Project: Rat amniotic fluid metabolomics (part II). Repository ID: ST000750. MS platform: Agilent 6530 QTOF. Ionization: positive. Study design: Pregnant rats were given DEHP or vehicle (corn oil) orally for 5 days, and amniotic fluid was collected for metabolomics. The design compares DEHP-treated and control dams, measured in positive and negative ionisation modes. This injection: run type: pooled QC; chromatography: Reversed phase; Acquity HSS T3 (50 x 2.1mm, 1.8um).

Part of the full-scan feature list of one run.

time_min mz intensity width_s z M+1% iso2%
11.14 481.267 5.9e4 5 3 92 -
11.16 217.048 6.2e4 5 1 11 2
11.23 613.804 5.7e4 5 2 40 -
11.23 613.554 3.9e4 5 2 108 -
11.27 456.258 2.3e5 5 3 77 -
11.27 683.882 4.1e4 5 2 79 -
11.72 288.218 7.9e4 5 1 16 2
11.82 211.097 3.2e4 5 1 13 -
11.87 528.280 7.7e5 5 2 61 -
11.87 365.172 1.3e5 5 3 61 -
11.87 539.270 4.8e4 4 2 61 -
11.87 547.252 3.7e4 4 2 66 -
12.00 643.321 5.3e4 5 3 102 -
12.12 231.064 3.3e5 5 1 12 2
12.12 149.023 1.0e5 5 1 8 -
12.12 209.082 6.8e4 5 1 13 3
12.59 596.006 4.1e4 7 3 101 -
12.78 723.028 8.6e4 5 3 125 -
12.90 718.866 6.6e4 5 2 80 -
12.93 605.832 5.1e4 4 2 71 -
13.05 259.095 1.5e5 5 1 14 6
13.05 219.103 5.1e4 6 1 14 -
13.06 245.116 9.7e4 4 1 15 2
13.56 631.009 7.9e4 5 3 108 -
13.88 363.217 3.2e4 5 1 24 8
13.99 314.233 6.3e4 5 1 20 3
14.63 213.146 4.4e4 7 - - -
15.34 259.131 3.9e4 5 1 16 3
15.36 316.250 1.4e5 5 1 19 3
15.37 585.272 1.1e5 5 1 37 8
15.63 352.043 4.6e4 5 1 18 11
15.73 263.090 7.7e4 5 1 12 2
15.73 223.097 7.4e4 5 1 14 -
15.79 155.542 5.8e4 5 2 19 -
15.86 167.085 6.2e4 5 1 15 1
15.86 265.085 6.0e4 5 1 17 -
16.16 282.205 3.6e4 6 1 17 2
16.19 271.095 1.3e5 5 1 15 3
16.20 167.028 4.7e4 4 - - -
16.21 349.199 7.0e4 4 1 20 5
16.44 349.200 1.4e5 6 1 19 5
16.59 349.199 7.6e4 5 1 22 -
16.73 141.959 3.4e4 597 - - -
17.31 333.169 3.2e4 5 1 20 -
17.55 353.231 6.1e4 4 1 20 4
17.71 353.231 8.1e4 5 1 21 5
17.83 286.145 1.5e5 5 1 18 3
17.83 308.127 1.0e5 6 1 19 3
17.90 368.280 3.4e4 5 1 24 4
17.99 239.162 5.9e4 5 1 15 -
17.99 344.280 5.0e4 5 1 21 -
18.19 337.106 6.5e5 5 1 19 3
18.19 149.060 5.3e4 5 1 11 -
18.44 302.215 4.4e4 5 1 20 7
18.45 437.194 8.3e4 5 1 26 5
18.69 583.255 3.8e4 5 1 34 8
18.73 291.121 8.9e4 4 1 14 -
18.73 251.129 8.2e4 5 1 16 -
18.80 287.126 7.1e4 4 1 18 -
18.85 353.231 1.3e5 7 1 20 4
18.86 249.183 3.5e4 5 1 16 -
18.91 143.560 5.8e4 5 - - -
18.91 286.112 3.7e4 5 - - -
19.03 370.295 5.0e4 5 1 25 4
19.11 249.183 3.9e4 5 1 19 -
19.32 121.051 4.5e4 2 1 7 -
19.33 167.013 3.1e4 59 - - -
19.55 445.332 4.3e4 4 1 33 6
19.55 503.335 4.0e4 5 1 33 7
19.62 331.189 4.7e4 5 1 22 6
19.72 349.061 6.0e4 5 1 17 4
19.78 84.960 1.3e5 595 1 2 -
19.86 167.027 3.8e4 3 - - -
19.86 301.144 1.4e5 4 1 18 3
19.89 481.354 3.3e5 4 1 30 6
19.89 503.336 2.0e5 5 1 30 6
19.89 983.680 9.6e4 4 1 61 22
19.89 565.306 7.4e4 5 1 34 8
19.89 606.332 3.9e4 5 1 37 10
19.99 125.987 3.9e5 596 - - -
20.04 734.336 3.5e4 2 2 94 -
20.05 911.358 3.4e4 9 1 56 23
20.06 877.410 3.6e4 7 1 44 -
20.07 873.413 1.4e6 7 1 56 18
20.07 576.294 2.8e5 6 2 75 -
20.07 895.393 9.4e4 8 1 51 17
20.07 888.378 8.2e4 6 - - -
20.07 610.232 3.8e4 7 - - -
20.07 611.237 3.4e4 7 1 32 70
20.08 301.157 3.6e6 4 1 19 2
20.08 579.303 2.8e6 6 1 37 8
20.08 601.286 3.9e5 5 1 34 8
20.08 71.099 2.1e5 3 1 6 -
20.08 889.383 9.4e4 6 1 45 64
20.08 879.428 6.5e4 6 1 50 18
20.08 623.264 4.4e4 7 1 36 9
20.09 167.049 4.1e6 3 1 9 1
20.09 279.176 4.0e6 3 1 19 2
20.09 149.038 3.0e6 3 1 9 1
20.09 579.510 2.1e5 4 - - -
20.09 113.147 1.9e5 3 1 10 -
20.09 57.082 7.4e4 4 1 5 -
20.10 901.410 3.1e4 7 - - -
20.15 595.262 9.1e4 5 1 35 10
20.16 358.135 8.8e4 5 1 20 -
20.16 144.022 3.6e4 5 - - -
20.18 629.339 1.3e5 7 1 36 9
20.19 315.174 3.8e4 4 2 38 -
20.20 663.414 3.8e4 4 1 40 11
20.20 531.222 3.4e4 5 1 28 7
20.21 335.221 1.2e6 5 1 19 3
20.21 295.228 1.2e5 5 1 19 3
20.21 313.239 8.8e4 5 1 19 -
20.21 277.217 4.5e4 5 1 20 -
20.21 330.265 4.2e4 5 1 23 -
20.21 351.188 6.2e4 5 1 20 -
20.21 176.097 3.4e4 5 2 18 -
20.26 305.137 5.2e4 4 1 17 -
20.36 432.312 1.6e5 5 1 28 5
20.36 472.304 1.1e5 5 1 29 5
20.36 414.301 9.9e4 5 1 28 5
20.36 488.269 7.7e4 5 1 28 6
20.50 365.137 1.4e5 7 1 21 4
20.56 300.291 8.2e4 4 1 20 3
20.67 301.142 1.9e5 5 1 17 3
20.73 450.322 5.4e4 5 1 29 4
20.76 335.126 9.1e4 4 1 19 -
20.84 301.142 2.8e5 4 1 17 2
20.85 373.235 4.3e4 7 1 24 5
20.96 167.014 3.2e4 100 - - -
20.98 302.306 3.6e4 4 1 22 4
21.00 317.210 3.4e4 5 1 20 -
21.05 424.343 9.5e4 4 1 27 4
21.06 373.236 4.2e4 4 1 22 -
21.19 339.251 5.0e4 4 1 20 -
21.20 373.235 7.2e4 4 1 24 4
21.31 400.343 1.2e5 4 1 25 4
21.37 269.209 6.3e4 4 1 16 -
21.43 125.986 4.3e5 112 - - -
21.43 84.960 1.4e5 112 - - -
21.45 295.226 3.6e4 4 1 20 -
21.46 317.209 1.1e5 4 1 19 -
21.49 583.255 3.5e4 5 1 37 8
21.51 319.225 1.3e6 4 1 20 3
21.51 279.233 7.8e5 4 1 19 2
21.51 426.359 1.6e5 4 1 28 5
21.51 335.193 1.5e5 4 1 18 -
21.51 631.424 7.8e4 3 1 39 11
21.56 468.309 3.0e5 4 1 24 5
21.56 490.291 2.4e5 4 1 24 5
21.56 253.632 1.7e5 4 2 26 -
21.61 341.209 6.0e4 3 1 21 -
21.62 357.279 6.7e4 3 1 26 -
21.63 335.220 5.9e4 4 1 20 -
21.64 359.193 4.3e4 5 - - -
21.64 304.236 3.2e4 5 - - -
21.66 349.236 4.8e4 4 1 20 -
21.66 494.325 4.1e4 5 1 28 -
21.71 309.204 1.5e6 4 1 18 2
21.71 199.169 1.1e5 4 1 13 -
21.71 111.117 8.4e4 4 1 8 -
21.71 371.176 4.9e4 4 1 19 -
21.71 595.418 4.6e4 3 1 37 -
21.72 357.279 6.6e4 3 1 27 -
21.72 415.285 5.0e4 4 1 28 -
21.72 327.233 3.4e4 12 1 26 9
21.74 518.325 7.8e4 5 1 30 -
21.74 540.307 5.3e4 6 1 30 -
21.74 278.640 3.8e4 6 - - -
21.75 303.232 1.9e5 4 1 23 -
21.76 343.225 4.9e5 3 1 21 3
21.76 367.225 1.2e5 9 1 22 -
21.76 542.325 1.3e5 3 1 31 7
21.76 564.307 9.1e4 4 1 32 6
21.76 280.159 6.9e4 3 1 16 3
21.76 290.640 6.6e4 4 2 31 -
21.77 400.379 3.2e4 4 1 25 5
21.81 321.240 3.9e4 9 1 21 -
21.82 428.373 4.6e4 3 1 28 5
21.83 494.325 3.8e5 4 1 27 5
21.83 516.307 3.4e5 4 1 27 -
21.83 266.639 2.0e5 4 2 27 -
21.83 513.297 3.2e4 3 2 53 -
21.87 303.233 3.1e5 3 1 21 -
21.87 345.240 1.6e5 5 1 20 3
21.87 305.247 8.0e4 6 1 20 -
21.87 359.190 6.5e4 3 1 22 -
21.87 285.221 3.6e4 3 1 21 6
21.89 369.241 1.1e5 4 1 25 5
21.89 431.316 5.4e4 3 1 28 -
21.89 609.341 5.3e4 3 1 40 10
21.91 319.225 4.7e4 4 1 20 -
21.94 542.324 5.1e5 4 1 28 -
21.95 520.342 8.9e5 3 1 30 5
21.95 279.648 3.5e5 3 2 29 -
21.95 539.313 7.7e4 3 2 59 -
21.96 551.313 3.4e4 3 2 61 -
21.97 544.342 3.5e5 3 1 31 6
21.97 482.326 1.6e5 3 1 26 5
21.97 291.648 1.4e5 4 2 31 -
21.97 260.640 7.3e4 4 2 29 -
21.97 478.295 5.2e4 3 1 26 6
21.98 566.324 1.9e5 4 1 30 -
21.98 504.308 1.1e5 4 1 26 5
21.98 568.339 5.7e4 3 1 30 -
21.99 385.294 1.4e5 5 1 22 -
21.99 590.324 3.3e4 3 1 33 10
22.00 502.295 1.0e5 3 1 30 -
22.00 270.625 5.3e4 3 2 27 -
22.01 526.295 3.6e4 3 1 32 8
22.01 143.960 3.7e4 62 - - -
22.01 184.986 3.6e4 62 1 8 39
22.02 429.320 4.7e5 5 1 22 4
22.04 321.241 1.2e5 3 1 20 -
22.04 355.225 6.0e4 2 1 23 -
22.04 265.148 3.4e4 3 1 18 -
22.04 245.159 3.2e4 4 2 31 -
22.05 473.346 3.8e5 4 1 25 5
22.06 279.648 4.6e5 3 2 28 -
22.06 517.372 1.7e5 4 1 28 6
22.06 542.323 6.5e5 5 1 28 -
22.06 539.314 3.1e5 3 2 58 -
22.06 288.634 3.8e4 4 - - -
22.06 548.301 3.6e4 4 2 59 -
22.07 798.979 1.1e5 3 2 91 -
22.08 520.342 3.0e6 4 1 31 6
22.08 810.979 6.4e4 3 2 92 -
22.09 544.341 9.3e5 4 1 30 6
22.09 551.313 1.1e5 4 2 60 -
22.10 331.191 2.1e5 3 1 21 -
22.10 566.323 1.5e5 4 1 30 -
22.10 568.340 1.4e5 4 1 31 -
22.10 561.398 5.7e4 5 1 32 -
22.10 444.739 4.0e4 4 2 52 -
22.10 563.315 3.4e4 4 2 63 -
22.11 353.174 2.7e5 3 1 21 3
22.11 478.295 1.2e5 3 1 24 5
22.11 683.358 4.5e4 3 1 45 12
22.12 502.293 1.1e5 3 1 27 -
22.12 526.294 4.6e4 3 - - -
22.12 991.669 2.5e5 3 1 54 17
22.12 527.311 9.2e4 4 2 51 -
22.12 786.974 3.6e4 3 2 83 -
22.13 496.340 2.0e6 3 1 29 5
22.13 515.311 1.6e5 3 2 54 -
22.13 762.975 6.3e4 3 2 88 -
22.13 774.975 4.0e4 3 2 82 -
22.14 518.321 5.2e5 3 1 26 -
22.14 267.648 3.6e5 4 2 26 -
22.15 508.338 3.6e4 4 1 32 8
22.17 715.339 3.2e4 3 - - -
22.17 448.729 3.1e4 3 2 51 -
22.18 546.355 7.4e4 3 1 32 -
22.19 747.319 1.1e6 3 1 46 11
22.19 385.155 1.1e6 3 1 21 3
22.19 251.047 5.5e5 3 1 12 2
22.19 186.027 1.2e5 3 2 20 -
22.19 165.514 1.1e5 3 2 16 -
22.19 447.125 6.8e4 3 1 23 -
22.19 408.230 5.0e4 3 - - -
22.19 270.021 4.6e4 3 2 28 -
22.19 363.173 3.6e4 3 1 24 -
22.19 436.262 3.3e4 3 1 29 -
22.20 84.960 9.1e4 6 - - -
22.20 143.960 3.4e4 6 - - -
22.21 321.241 3.7e5 2 1 20 -
22.21 125.986 2.7e5 6 1 4 1
22.21 683.406 1.9e5 2 1 40 11
22.21 337.207 5.8e4 2 1 19 -
22.21 281.247 4.9e4 3 1 19 -
22.21 299.258 4.2e4 3 - - -
22.21 357.240 3.4e4 4 1 26 -
22.21 184.985 3.4e4 7 - - -
22.22 416.773 5.5e4 3 2 50 -
22.22 267.648 4.3e5 2 2 26 -
22.22 570.356 3.6e4 3 1 35 -
22.23 518.323 7.3e5 8 1 27 -
22.23 515.314 3.5e5 2 2 57 -
22.23 762.979 1.8e5 5 2 86 -
22.23 524.303 4.5e4 6 2 53 -
22.25 496.342 4.2e6 5 1 29 6
22.25 991.675 3.3e6 4 1 57 20
22.29 787.985 3.6e4 3 2 86 -
22.30 267.648 3.8e5 4 2 26 -
22.30 546.357 2.9e5 3 1 30 6
22.30 540.320 7.9e4 3 2 60 -
22.31 568.338 9.4e4 4 1 32 -
22.31 292.655 6.4e4 4 2 32 -
22.32 357.241 2.1e5 3 1 24 -
22.32 317.248 5.4e4 3 1 26 -
22.33 570.355 4.5e4 3 1 34 -
22.33 592.339 3.4e4 3 1 34 -
22.34 125.986 2.7e5 4 1 4 1
22.34 84.960 9.2e4 4 - - -
22.34 143.959 4.2e4 6 - - -
22.34 184.985 4.1e4 5 1 8 41
22.34 429.317 3.6e4 4 - - -
22.35 349.217 4.2e4 2 - - -
22.36 528.323 5.8e4 3 2 50 -
22.37 280.656 4.5e5 6 2 27 -
22.38 522.356 2.6e6 4 1 31 6
22.38 544.338 6.9e5 6 1 29 -
22.38 541.329 3.4e5 4 2 58 -
22.38 802.001 1.3e5 3 2 91 -
22.38 550.315 4.4e4 4 2 60 -
22.39 480.310 8.1e4 3 1 26 5
22.39 289.642 4.9e4 5 2 33 -
22.42 535.330 3.2e4 4 2 57 -
22.43 520.323 4.3e4 3 2 57 -
22.44 308.190 1.1e5 3 1 17 3
22.44 367.189 7.5e4 3 1 21 43
22.44 267.163 6.9e4 3 - - -
22.44 507.362 3.5e4 9 1 32 -
22.45 480.345 3.3e5 3 1 33 7
22.45 502.327 1.8e5 3 1 28 7
22.45 259.650 8.4e4 3 2 27 -
22.46 438.299 7.1e4 3 - - -
22.46 572.371 5.2e4 3 1 38 -
22.46 594.352 4.2e4 3 1 37 -
22.47 377.268 1.9e5 3 1 24 5
22.47 197.119 3.8e4 3 2 22 -
22.47 510.358 3.1e5 3 1 29 7
22.47 532.340 2.2e5 3 1 30 -
22.47 274.656 8.5e4 3 2 28 -
22.48 413.767 3.2e4 2 2 58 -
22.49 303.232 4.0e4 3 1 20 -
22.50 659.289 1.6e5 3 1 34 -
22.50 317.180 1.5e5 4 1 18 -
22.50 279.233 9.9e4 3 1 19 -
22.50 335.153 5.1e4 4 1 18 42
22.50 159.093 3.5e4 4 2 21 -
22.50 595.402 3.5e4 3 1 42 -
22.50 637.309 3.3e4 3 1 36 -
22.51 482.362 4.7e5 3 1 25 5
22.51 504.344 2.5e5 3 1 30 -
22.51 548.371 8.7e4 4 1 35 -
22.51 399.770 7.8e4 3 2 48 -
22.51 260.658 6.3e4 4 2 30 -
22.52 570.355 5.6e4 3 1 34 -
22.52 487.351 3.5e4 4 - - -
22.53 427.248 7.6e4 3 1 27 -
22.53 489.356 6.5e4 4 1 30 28
22.53 541.386 3.4e4 3 - - -
22.54 506.358 3.8e4 3 - - -
22.56 524.371 9.1e5 3 1 29 6
22.56 546.354 5.9e5 3 - - -
22.56 547.367 1.8e5 2 - - -
22.56 281.663 1.7e5 4 2 31 -
22.56 543.345 8.3e4 2 2 58 -
22.57 293.179 1.5e5 4 1 18 -
22.57 408.775 9.4e4 3 2 49 -
22.57 352.180 6.7e4 4 - - -
22.57 334.206 5.8e4 4 - - -
22.58 704.448 4.8e4 4 1 40 12
22.58 650.439 4.7e4 4 1 37 10
22.60 353.267 3.6e5 3 1 20 3
22.60 508.377 2.6e5 3 1 34 8
22.60 530.359 1.4e5 3 - - -
22.60 282.279 7.7e4 4 1 22 -
22.60 273.666 6.5e4 3 2 33 -
22.60 304.261 5.2e4 3 - - -
22.60 185.119 4.4e4 3 2 22 -
22.61 269.227 1.1e5 3 1 21 -
22.61 513.354 3.4e4 4 1 38 -
22.63 281.663 3.2e5 4 2 29 -
22.63 290.650 3.3e4 4 2 31 -
22.64 552.332 3.9e4 4 2 63 -
22.65 524.373 2.8e6 5 1 30 6
22.66 482.326 4.2e4 5 1 26 5
22.67 805.026 1.3e5 4 2 93 -
22.67 543.345 2.8e5 5 2 60 -
22.67 445.782 4.1e4 2 2 47 -
22.68 433.782 1.0e5 2 2 53 -
22.69 546.354 2.4e6 3 1 31 6
22.69 305.248 1.0e5 3 1 21 -
22.69 421.782 7.5e4 4 2 47 -
22.69 459.808 5.7e4 2 2 60 -
22.69 343.194 4.7e4 4 - - -
22.69 703.475 3.3e4 3 1 49 18
22.70 379.283 5.2e5 3 1 22 3
22.70 535.395 4.9e4 3 1 34 -
22.71 513.356 5.8e4 3 1 32 -
22.71 463.343 4.7e4 3 1 30 29
22.71 518.343 4.0e4 3 - - -
22.71 556.373 3.8e4 4 - - -
22.71 281.247 3.5e4 3 - - -
22.71 557.378 3.3e4 4 1 36 -
22.72 572.369 2.2e5 2 1 32 -
22.72 599.435 1.3e5 3 1 39 11
22.72 550.387 1.2e5 3 1 35 -
22.72 559.396 5.6e4 11 1 45 -
22.72 541.385 3.4e4 4 - - -
22.72 319.195 2.8e5 4 1 19 -
22.72 337.168 9.2e4 5 1 21 38
22.72 487.340 9.0e4 4 1 32 -
22.73 559.399 5.4e4 11 - - -
22.75 457.345 3.7e4 3 - - -
22.76 545.408 3.6e4 3 - - -
22.76 633.464 3.2e4 11 1 41 -
22.76 501.375 3.1e4 3 1 27 -
